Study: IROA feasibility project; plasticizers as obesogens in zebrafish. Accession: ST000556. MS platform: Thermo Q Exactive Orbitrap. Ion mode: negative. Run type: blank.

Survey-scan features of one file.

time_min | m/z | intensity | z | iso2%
0.05 | 118.016 | 3.8e6 | - | -
0.05 | 120.032 | 2.2e5 | - | -
0.05 | 112.999 | 2.0e5 | - | -
0.06 | 93.020 | 2.6e5 | - | -
0.06 | 163.908 | 2.1e5 | - | -
0.06 | 165.906 | 1.5e5 | - | -
0.06 | 145.942 | 1.5e5 | - | -
0.06 | 162.839 | 4.5e5 | - | -
0.06 | 134.865 | 2.5e5 | - | -
0.06 | 132.868 | 2.4e5 | - | -
0.06 | 165.041 | 1.5e5 | - | -
0.06 | 164.836 | 1.4e5 | - | -
0.06 | 123.902 | 1.2e5 | - | -
0.06 | 116.928 | 1.0e5 | - | -
0.06 | 170.870 | 6.0e5 | - | -
0.06 | 126.881 | 4.4e5 | - | -
0.06 | 172.867 | 3.9e5 | - | -
0.06 | 128.878 | 2.7e5 | - | -
0.06 | 326.902 | 1.9e5 | - | -
0.06 | 248.960 | 8.7e4 | - | -
0.07 | 190.928 | 8.6e6 | 1 | 2
0.07 | 146.939 | 7.8e6 | 1 | 1
0.07 | 174.956 | 2.2e6 | 1 | 1
0.07 | 336.859 | 1.6e6 | 1 | 10
0.07 | 308.863 | 1.3e6 | 1 | 10
0.07 | 180.900 | 1.3e6 | 1 | 31
0.07 | 102.948 | 1.1e6 | 1 | -
0.07 | 136.910 | 7.2e5 | - | -
0.07 | 187.929 | 6.9e5 | - | -
0.07 | 326.829 | 5.6e5 | - | -
0.07 | 258.916 | 5.6e5 | 1 | 4
0.07 | 188.933 | 5.4e5 | - | -
0.07 | 320.887 | 5.0e5 | - | -
0.07 | 143.939 | 4.9e5 | - | -
0.07 | 144.943 | 4.6e5 | - | -
0.07 | 180.974 | 4.6e5 | - | -
0.07 | 240.910 | 4.0e5 | 1 | -
0.07 | 408.787 | 2.8e5 | - | -
0.07 | 154.974 | 2.7e5 | - | -
0.07 | 138.907 | 2.3e5 | - | -
0.07 | 334.863 | 2.2e5 | - | -
0.07 | 298.835 | 2.0e5 | - | -
0.07 | 262.858 | 2.0e5 | - | -
0.07 | 178.978 | 1.8e5 | - | -
0.07 | 328.827 | 1.8e5 | - | -
0.07 | 196.895 | 1.7e5 | - | -
0.07 | 189.931 | 1.7e5 | - | -
0.07 | 306.868 | 1.6e5 | - | -
0.07 | 121.030 | 1.5e5 | - | -
0.07 | 137.024 | 1.4e5 | - | -
0.07 | 316.802 | 1.4e5 | - | -
0.07 | 152.978 | 1.3e5 | - | -
0.07 | 476.776 | 1.3e5 | - | -
0.07 | 376.850 | 1.2e5 | - | -
0.07 | 333.858 | 1.2e5 | - | -
0.07 | 404.845 | 1.2e5 | - | -
0.07 | 148.919 | 1.1e5 | - | -
0.07 | 147.939 | 1.1e5 | - | -
0.07 | 335.861 | 1.1e5 | - | -
0.07 | 203.937 | 1.1e5 | - | -
0.07 | 482.791 | 1.0e5 | - | -
0.07 | 318.798 | 9.9e4 | - | -
0.07 | 92.919 | 9.4e4 | - | -
0.07 | 96.969 | 3.2e5 | - | -
0.07 | 84.008 | 2.0e5 | - | -
0.07 | 141.030 | 1.9e5 | - | -
0.07 | 125.035 | 1.7e5 | - | -
0.07 | 111.020 | 1.4e5 | - | -
0.07 | 113.035 | 1.4e5 | - | -
0.07 | 114.020 | 1.1e5 | - | -
0.07 | 152.046 | 1.0e5 | - | -
0.07 | 123.020 | 1.0e5 | - | -
0.07 | 116.035 | 9.0e4 | - | -
0.07 | 98.024 | 8.2e4 | - | -
0.08 | 88.003 | 9.5e5 | - | -
0.08 | 83.025 | 5.4e5 | - | -
0.08 | 160.842 | 5.0e5 | - | -
0.08 | 232.902 | 3.3e5 | - | -
0.08 | 188.913 | 3.3e5 | - | -
0.08 | 103.003 | 2.1e5 | - | -
0.08 | 130.014 | 1.8e5 | - | -
0.08 | 144.923 | 1.4e5 | - | -
0.08 | 178.884 | 1.3e5 | - | -
0.08 | 75.008 | 8.9e4 | - | -
0.08 | 99.019 | 8.8e4 | - | -
0.08 | 173.926 | 8.7e4 | - | -
0.08 | 322.898 | 1.6e5 | - | -
0.10 | 197.807 | 1.2e5 | - | -
0.10 | 102.956 | 1.4e5 | - | -
0.10 | 164.927 | 1.8e5 | - | -
0.10 | 195.810 | 9.7e4 | - | -
0.12 | 89.075 | 9.9e4 | - | -
0.14 | 85.004 | 4.6e5 | - | -
0.14 | 100.004 | 6.4e5 | - | -
0.14 | 92.025 | 1.4e5 | - | -
0.15 | 88.965 | 1.1e5 | - | -
0.15 | 89.010 | 1.2e5 | - | -
0.16 | 72.992 | 3.5e5 | - | -
0.16 | 88.899 | 8.2e4 | - | -
0.18 | 92.025 | 1.2e5 | - | -
0.19 | 92.025 | 1.1e5 | - | -
0.23 | 89.075 | 1.1e5 | - | -
0.23 | 88.901 | 8.9e4 | - | -
0.27 | 89.075 | 1.1e5 | - | -
0.27 | 88.901 | 9.2e4 | - | -
0.28 | 88.899 | 8.5e4 | - | -
0.28 | 88.003 | 2.3e5 | - | -
0.30 | 89.076 | 9.6e4 | - | -
0.33 | 89.010 | 1.2e5 | - | -
0.39 | 89.074 | 8.5e4 | - | -
0.43 | 88.965 | 1.3e5 | - | -
0.43 | 89.076 | 9.2e4 | - | -
0.44 | 88.899 | 1.1e5 | - | -
0.45 | 89.075 | 1.5e5 | - | -
0.52 | 89.010 | 1.4e5 | - | -
0.52 | 89.076 | 9.0e4 | - | -
0.54 | 88.965 | 1.2e5 | - | -
0.56 | 89.075 | 1.2e5 | - | -
0.56 | 88.899 | 1.0e5 | - | -
0.57 | 150.983 | 2.1e5 | - | -
0.57 | 178.978 | 9.5e5 | 1 | 2
0.57 | 202.941 | 8.5e5 | 1 | 2
0.57 | 176.961 | 2.8e5 | 1 | -
0.57 | 206.972 | 2.2e5 | - | -
0.58 | 160.842 | 1.2e5 | - | -
0.58 | 162.839 | 1.0e5 | - | -
0.59 | 170.834 | 2.0e5 | 1 | 71
0.59 | 172.940 | 1.8e5 | - | -
0.59 | 222.947 | 1.2e5 | - | -
0.59 | 152.978 | 3.5e5 | 1 | 11
0.59 | 146.961 | 2.6e5 | - | -
0.59 | 146.939 | 2.2e5 | - | -
0.59 | 168.836 | 1.3e5 | - | -
0.60 | 218.946 | 3.1e5 | 1 | -
0.60 | 262.935 | 2.5e5 | - | -
0.60 | 150.962 | 1.7e5 | - | -
0.60 | 178.958 | 1.2e5 | - | -
0.60 | 216.930 | 9.4e4 | - | -
0.60 | 306.926 | 5.8e5 | - | -
0.60 | 158.979 | 9.2e4 | 1 | 15
0.63 | 242.943 | 2.7e5 | 1 | -
0.63 | 240.928 | 1.4e5 | - | -
0.64 | 228.959 | 4.0e5 | 1 | -
0.64 | 310.930 | 1.3e5 | - | -
0.64 | 164.957 | 1.2e5 | - | -
0.64 | 312.942 | 1.2e6 | 1 | -
0.64 | 84.990 | 4.1e5 | - | -
0.64 | 334.924 | 3.0e5 | 1 | -
0.64 | 446.902 | 2.6e5 | 1 | -
0.64 | 648.876 | 1.7e5 | - | -
0.64 | 146.946 | 1.2e5 | - | -
0.64 | 308.915 | 1.1e5 | - | -
0.65 | 156.975 | 2.3e6 | 1 | -
0.65 | 248.960 | 1.9e6 | 1 | 2
0.65 | 314.933 | 7.0e5 | 1 | -
0.65 | 424.920 | 6.9e5 | 1 | 6
0.65 | 290.935 | 4.5e5 | 1 | -
0.65 | 224.963 | 3.8e5 | 1 | 6
0.65 | 536.898 | 2.9e5 | 1 | -
0.65 | 268.953 | 2.6e5 | 1 | -
0.65 | 520.909 | 2.2e5 | 1 | -
0.65 | 382.921 | 1.9e5 | 1 | -
0.65 | 358.921 | 1.9e5 | - | -
0.65 | 450.907 | 1.7e5 | - | -
0.65 | 588.894 | 1.3e5 | 1 | -
0.65 | 104.954 | 1.0e5 | - | -
0.65 | 448.891 | 9.9e4 | - | -
0.65 | 112.985 | 9.1e6 | 1 | 1
0.65 | 200.965 | 4.8e6 | 1 | 2
0.65 | 180.973 | 1.2e6 | 1 | 1
0.65 | 316.947 | 1.2e6 | 1 | 2
0.65 | 246.944 | 1.0e6 | 1 | -
0.65 | 384.936 | 6.2e5 | 1 | 3
0.65 | 452.921 | 4.3e5 | 1 | -
0.65 | 102.956 | 2.9e5 | - | -
0.65 | 380.903 | 1.5e5 | - | -
0.65 | 238.931 | 1.2e5 | - | -
0.65 | 402.913 | 1.1e5 | 1 | -
0.65 | 518.896 | 9.1e4 | - | -
0.66 | 110.970 | 2.2e6 | - | -
0.66 | 378.919 | 1.1e5 | 1 | -
0.66 | 340.938 | 1.0e5 | - | -
0.66 | 216.939 | 1.0e5 | - | -
0.66 | 128.959 | 8.6e4 | - | -
0.66 | 262.919 | 8.4e4 | - | -
0.66 | 128.981 | 2.3e5 | - | -
0.68 | 88.899 | 1.3e5 | - | -
0.69 | 220.939 | 7.1e5 | - | -
0.69 | 96.960 | 4.3e5 | - | -
0.70 | 140.986 | 2.0e5 | - | -
0.70 | 298.916 | 2.2e5 | 1 | 3
0.72 | 89.075 | 1.3e5 | - | -
0.73 | 232.974 | 2.1e5 | - | -
0.73 | 88.899 | 1.2e5 | - | -
0.74 | 203.983 | 1.5e5 | - | -
0.74 | 114.984 | 1.3e5 | - | -
0.74 | 202.998 | 7.0e5 | - | -
0.74 | 204.980 | 5.5e5 | 1 | 1
0.74 | 132.995 | 4.9e5 | 1 | -
0.74 | 246.008 | 1.7e5 | - | -
0.74 | 190.998 | 1.5e5 | - | -
0.74 | 104.020 | 1.4e5 | - | -
0.74 | 201.005 | 1.4e5 | - | -
0.74 | 131.998 | 1.2e5 | - | -
0.75 | 202.002 | 5.3e5 | - | -
0.75 | 105.017 | 3.3e5 | - | -
0.75 | 177.002 | 1.7e5 | - | -
0.75 | 247.004 | 1.6e5 | 1 | -
0.75 | 88.965 | 1.3e5 | - | -
0.75 | 190.002 | 1.2e5 | - | -
0.75 | 203.998 | 1.2e5 | 1 | -
0.75 | 204.994 | 1.8e5 | - | -
0.80 | 89.010 | 1.4e5 | - | -
0.81 | 88.965 | 1.4e5 | - | -
0.81 | 89.075 | 1.3e5 | - | -
0.82 | 88.899 | 1.1e5 | - | -
0.88 | 89.075 | 9.7e4 | - | -
0.88 | 89.076 | 8.7e4 | - | -
0.92 | 85.004 | 4.2e5 | - | -
0.98 | 88.899 | 1.0e5 | - | -
1.00 | 89.074 | 1.4e5 | - | -
1.04 | 88.965 | 1.3e5 | - | -
1.06 | 89.075 | 1.4e5 | - | -
1.06 | 89.010 | 1.4e5 | - | -
1.06 | 88.899 | 1.4e5 | - | -
1.08 | 88.901 | 8.6e4 | - | -
1.13 | 89.074 | 1.5e5 | - | -
1.13 | 88.899 | 1.3e5 | - | -
1.13 | 88.901 | 1.2e5 | - | -
1.18 | 89.991 | 7.0e5 | - | -
1.18 | 88.966 | 1.5e5 | - | -
1.19 | 89.011 | 1.1e5 | - | -
1.21 | 89.075 | 1.4e5 | - | -
1.21 | 88.899 | 1.4e5 | - | -
1.21 | 89.024 | 1.2e5 | - | -
1.22 | 88.965 | 1.4e5 | - | -
1.25 | 130.014 | 8.7e4 | - | -
1.25 | 88.899 | 1.3e5 | - | -
1.25 | 88.966 | 1.2e5 | - | -
1.26 | 89.075 | 1.4e5 | - | -
1.26 | 88.901 | 9.5e4 | - | -
1.27 | 88.003 | 2.2e5 | - | -
1.29 | 85.004 | 4.6e5 | - | -
1.29 | 89.010 | 1.4e5 | - | -
1.29 | 103.003 | 8.8e4 | - | -
1.30 | 88.004 | 2.1e5 | - | -
1.33 | 88.966 | 1.3e5 | - | -
1.34 | 89.075 | 1.0e5 | - | -
1.36 | 89.011 | 1.3e5 | - | -
1.38 | 89.075 | 9.3e4 | - | -
1.46 | 88.966 | 1.4e5 | - | -
1.48 | 89.075 | 1.0e5 | - | -
1.52 | 90.992 | 2.8e5 | - | -
1.53 | 88.965 | 1.4e5 | - | -
1.55 | 89.010 | 1.5e5 | - | -
1.57 | 88.965 | 1.2e5 | - | -
1.57 | 89.075 | 1.2e5 | - | -
1.60 | 89.075 | 1.2e5 | - | -
1.60 | 88.901 | 8.9e4 | - | -
1.63 | 89.075 | 1.4e5 | - | -
1.65 | 88.899 | 1.1e5 | - | -
1.65 | 72.992 | 2.2e5 | - | -
1.68 | 88.899 | 8.6e4 | - | -
1.73 | 88.965 | 1.5e5 | - | -
1.74 | 88.982 | 2.0e5 | - | -
1.76 | 89.075 | 1.8e5 | - | -
1.77 | 88.899 | 1.5e5 | - | -
1.78 | 89.010 | 1.4e5 | - | -
1.81 | 72.992 | 2.0e5 | - | -
1.84 | 89.010 | 1.5e5 | - | -
1.85 | 88.967 | 1.3e5 | - | -
1.88 | 88.965 | 1.6e5 | - | -
1.91 | 89.010 | 1.5e5 | - | -
1.96 | 89.075 | 1.9e5 | - | -
1.96 | 88.901 | 1.1e5 | - | -
1.98 | 89.076 | 1.2e5 | - | -
2.00 | 89.010 | 1.6e5 | - | -
2.00 | 88.899 | 1.4e5 | - | -
2.00 | 89.991 | 7.3e5 | - | -
2.07 | 88.965 | 1.6e5 | - | -
2.07 | 89.075 | 1.4e5 | - | -
2.08 | 88.901 | 1.1e5 | - | -
2.14 | 89.076 | 8.7e4 | - | -
2.17 | 89.075 | 1.7e5 | - | -
2.17 | 88.899 | 1.6e5 | - | -
2.17 | 89.010 | 1.6e5 | - | -
2.18 | 88.901 | 9.8e4 | - | -
2.18 | 89.076 | 8.5e4 | - | -
2.21 | 88.899 | 9.7e4 | - | -
2.23 | 89.010 | 1.5e5 | - | -
2.25 | 89.010 | 1.5e5 | - | -
2.27 | 72.992 | 1.9e5 | - | -
2.27 | 89.075 | 1.2e5 | - | -
2.27 | 88.899 | 1.0e5 | - | -
2.33 | 72.993 | 1.9e5 | - | -
2.35 | 72.992 | 1.8e5 | - | -
2.35 | 89.991 | 7.3e5 | - | -
2.35 | 89.010 | 1.5e5 | - | -
2.36 | 89.075 | 2.0e5 | - | -
2.36 | 88.901 | 1.0e5 | - | -
2.39 | 89.075 | 1.3e5 | - | -
2.40 | 88.899 | 1.4e5 | - | -
2.46 | 88.901 | 8.7e4 | - | -
2.46 | 89.991 | 7.5e5 | - | -
2.46 | 72.992 | 1.9e5 | - | -
2.46 | 89.075 | 1.6e5 | - | -
2.47 | 88.899 | 1.2e5 | - | -
2.51 | 89.075 | 1.4e5 | - | -
2.51 | 88.899 | 1.4e5 | - | -
2.54 | 72.992 | 1.8e5 | - | -
2.56 | 89.011 | 1.3e5 | - | -
2.58 | 89.009 | 1.6e5 | - | -
2.59 | 89.075 | 1.5e5 | - | -
2.59 | 88.899 | 1.0e5 | - | -
2.62 | 89.010 | 1.6e5 | - | -
2.64 | 89.075 | 2.0e5 | - | -
2.65 | 88.899 | 1.6e5 | - | -
2.65 | 89.077 | 8.5e4 | - | -
2.67 | 89.991 | 7.8e5 | - | -
2.68 | 88.965 | 1.6e5 | - | -
2.68 | 89.075 | 1.4e5 | - | -
2.68 | 88.899 | 1.1e5 | - | -
2.72 | 89.075 | 1.3e5 | - | -
2.73 | 88.899 | 1.3e5 | - | -
2.75 | 172.940 | 1.7e5 | - | -
2.75 | 186.965 | 9.3e4 | - | -
2.76 | 88.901 | 8.7e4 | - | -
2.76 | 72.993 | 1.7e5 | - | -
2.78 | 89.075 | 1.4e5 | - | -
2.79 | 88.899 | 1.4e5 | - | -
2.81 | 89.075 | 1.3e5 | - | -
2.83 | 72.993 | 1.8e5 | - | -
2.83 | 88.966 | 1.4e5 | - | -
2.85 | 89.075 | 1.9e5 | - | -
2.85 | 88.899 | 1.6e5 | - | -
2.88 | 178.984 | 1.2e5 | - | -
2.91 | 89.075 | 1.4e5 | - | -
2.91 | 88.899 | 9.7e4 | - | -
2.91 | 88.901 | 1.3e5 | - | -
2.92 | 72.992 | 1.7e5 | - | -
2.93 | 89.011 | 1.3e5 | - | -
2.94 | 89.075 | 1.3e5 | - | -
2.94 | 88.900 | 1.2e5 | - | -
2.94 | 88.966 | 1.7e5 | - | -
3.00 | 89.991 | 7.8e5 | - | -
3.01 | 72.992 | 1.8e5 | - | -
3.01 | 89.075 | 1.6e5 | - | -
3.01 | 88.899 | 1.4e5 | - | -
3.03 | 89.011 | 1.2e5 | - | -
3.05 | 88.899 | 1.4e5 | - | -
3.08 | 88.899 | 1.3e5 | - | -
3.08 | 100.988 | 8.4e4 | - | -
3.11 | 88.965 | 1.6e5 | - | -
3.12 | 72.992 | 1.7e5 | - | -
3.14 | 89.075 | 1.1e5 | - | -
3.15 | 88.901 | 8.8e4 | - | -
3.16 | 89.075 | 1.6e5 | - | -
3.16 | 88.899 | 1.5e5 | - | -
3.18 | 72.993 | 1.8e5 | - | -
3.22 | 220.939 | 3.6e5 | - | -
3.29 | 89.075 | 1.5e5 | - | -
3.30 | 88.899 | 1.3e5 | - | -
3.31 | 89.076 | 1.3e5 | - | -
3.32 | 218.946 | 2.6e5 | - | -
3.36 | 262.935 | 2.5e5 | - | -
3.36 | 89.075 | 2.0e5 | - | -
3.36 | 88.899 | 1.7e5 | - | -
3.37 | 89.076 | 1.3e5 | - | -
3.39 | 88.965 | 1.6e5 | - | -
3.40 | 89.075 | 1.7e5 | - | -
3.40 | 418.904 | 1.1e5 | - | -
3.43 | 89.076 | 1.3e5 | - | -
3.45 | 88.901 | 9.0e4 | - | -
3.46 | 72.992 | 1.7e5 | - | -
3.48 | 72.993 | 1.6e5 | - | -
3.48 | 89.075 | 1.4e5 | - | -
3.53 | 88.901 | 9.0e4 | - | -
3.53 | 72.993 | 1.6e5 | - | -
3.56 | 89.075 | 1.3e5 | - | -
3.57 | 72.993 | 1.9e5 | - | -
3.61 | 89.075 | 1.4e5 | - | -
3.62 | 88.899 | 1.3e5 | - | -
3.64 | 89.010 | 1.6e5 | - | -
3.64 | 89.075 | 1.5e5 | - | -
3.65 | 88.901 | 1.3e5 | - | -
3.68 | 72.993 | 1.7e5 | - | -
3.74 | 72.992 | 1.5e5 | - | -
3.75 | 88.965 | 1.6e5 | - | -
3.78 | 72.993 | 1.7e5 | - | -
3.78 | 88.899 | 1.1e5 | - | -
3.83 | 89.075 | 1.4e5 | - | -
3.89 | 89.075 | 1.7e5 | - | -
3.89 | 88.899 | 1.2e5 | - | -
3.91 | 88.899 | 1.2e5 | - | -
3.91 | 89.075 | 1.2e5 | - | -
3.96 | 89.076 | 1.0e5 | - | -
3.99 | 89.074 | 9.7e4 | - | -
4.01 | 89.991 | 8.1e5 | - | -
4.01 | 89.074 | 1.6e5 | - | -
4.02 | 88.899 | 1.3e5 | - | -
